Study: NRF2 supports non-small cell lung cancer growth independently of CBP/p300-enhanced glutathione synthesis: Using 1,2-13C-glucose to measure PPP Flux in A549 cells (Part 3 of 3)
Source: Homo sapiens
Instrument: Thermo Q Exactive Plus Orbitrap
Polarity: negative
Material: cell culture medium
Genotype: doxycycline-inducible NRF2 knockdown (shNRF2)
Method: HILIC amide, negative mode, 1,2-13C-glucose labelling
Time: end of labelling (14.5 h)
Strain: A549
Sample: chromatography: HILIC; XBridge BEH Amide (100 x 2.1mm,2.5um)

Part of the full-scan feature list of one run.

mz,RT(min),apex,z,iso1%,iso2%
61.971,7.47,2.4e5,-,-,-
172.951,7.48,7.7e4,-,-,-
76.969,7.49,1.1e5,-,-,-
96.968,7.50,7.3e5,-,-,-
125.899,7.50,1.6e5,-,-,-
142.019,7.50,2.7e5,-,-,-
116.968,7.51,9.1e4,-,-,-
62.003,7.51,2.4e5,-,-,-
60.019,7.51,2.1e5,-,-,-
99.924,7.51,1.2e5,-,-,-
96.968,7.52,7.3e5,-,-,-
116.933,7.53,4.4e5,-,-,-
169.876,7.53,9.5e4,-,-,-
172.949,7.53,8.8e4,-,-,-
134.046,7.54,6.0e5,-,-,-
116.923,7.54,8.6e4,-,-,-
172.883,7.54,7.1e4,-,-,-
125.899,7.54,1.9e5,-,-,-
157.050,7.54,1.9e5,-,-,-
94.979,7.56,1.3e6,1,5,4
155.062,7.56,1.1e5,-,-,-
173.030,7.56,7.7e4,-,-,-
116.933,7.56,4.6e5,-,-,-
142.019,7.56,2.3e5,-,-,-
125.899,7.58,2.1e5,-,-,-
76.969,7.58,1.5e5,-,-,-
116.923,7.59,8.7e4,-,-,-
172.949,7.59,8.5e4,-,-,-
137.026,7.59,9.6e4,-,-,-
142.019,7.60,2.6e5,-,-,-
216.997,7.61,8.2e4,-,-,-
125.899,7.62,2.0e5,-,-,-
116.968,7.64,9.8e4,-,-,-
96.968,7.64,7.9e5,-,-,-
155.063,7.64,1.2e5,-,-,-
173.030,7.64,7.2e4,-,-,-
197.997,7.66,7.4e4,-,-,-
125.899,7.66,2.0e5,-,-,-
137.026,7.66,8.6e4,-,-,-
154.940,7.67,8.1e4,-,-,-
